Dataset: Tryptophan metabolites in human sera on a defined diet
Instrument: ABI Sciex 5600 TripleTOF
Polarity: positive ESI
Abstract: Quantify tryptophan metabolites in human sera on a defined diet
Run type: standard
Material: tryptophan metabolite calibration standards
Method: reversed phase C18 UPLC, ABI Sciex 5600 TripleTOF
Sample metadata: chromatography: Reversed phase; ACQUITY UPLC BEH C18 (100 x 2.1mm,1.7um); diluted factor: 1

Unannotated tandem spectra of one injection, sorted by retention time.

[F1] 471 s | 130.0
<peak_mz>55.9 56.0 56.0 59.9 61.0 72.9 84.0</peak_mz>
<i>100.0 25.0 6.3 19.4 22.8 71.4 49.8</i>

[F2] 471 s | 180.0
<peak_mz>55.9 134.0</peak_mz>
<i>32.3 100.0</i>

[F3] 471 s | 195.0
<peak_mz>55.9 72.9 77.0 117.9 165.0</peak_mz>
<i>18.9 21.6 100.0 55.0 32.5</i>

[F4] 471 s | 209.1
<peak_mz>55.9 71.9 72.9 132.8 132.8 149.8 150.9 160.8 167.8 177.8 181.0 190.8</peak_mz>
<i>8.8 20.0 10.1 35.8 75.2 100.0 8.7 9.0 78.0 28.3 9.5 75.7</i>

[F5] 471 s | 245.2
<peak_mz>170.8 171.8 185.8</peak_mz>
<i>24.9 100.0 52.0</i>

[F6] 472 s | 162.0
<peak_mz>53.9 55.9 56.9 57.9 58.9 71.9 72.9 89.9 97.9 98.9 98.9 99.9 113.9 126.9</peak_mz>
<i>9.1 37.3 23.5 100.0 71.7 26.4 53.2 59.0 27.7 12.4 55.8 18.7 13.3 21.0</i>

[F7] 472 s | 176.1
<peak_mz>55.9 56.9 71.9 72.9 83.9 89.9 100.9 100.9 116.9 117.9 127.9 129.9 157.9</peak_mz>
<i>100.0 49.6 36.1 67.7 37.2 23.8 3.9 3.9 12.5 33.6 21.9 8.8 9.7</i>

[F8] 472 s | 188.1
<peak_mz>55.9 56.9 56.9 72.9 97.9 100.9 101.9 146.8 188.0</peak_mz>
<i>53.9 61.2 13.6 100.0 26.7 9.1 13.6 65.5 24.7</i>

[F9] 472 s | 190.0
<peak_mz>55.9 72.9 130.9</peak_mz>
<i>17.5 100.0 80.4</i>

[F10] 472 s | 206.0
<peak_mz>55.9 72.9 72.9 89.9 99.9 113.9 115.9</peak_mz>
<i>100.0 45.7 34.3 63.4 66.8 57.1 43.2</i>

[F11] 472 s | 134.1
<peak_mz>57.9 64.9 70.9 74.9 85.9 92.9 134.0</peak_mz>
<i>100.0 3.8 16.0 60.4 6.6 27.4 11.0</i>

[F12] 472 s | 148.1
<peak_mz>55.9 62.9 102.0 120.0 129.9 148.0 148.1</peak_mz>
<i>15.4 48.9 83.0 45.0 70.3 100.0 75.0</i>
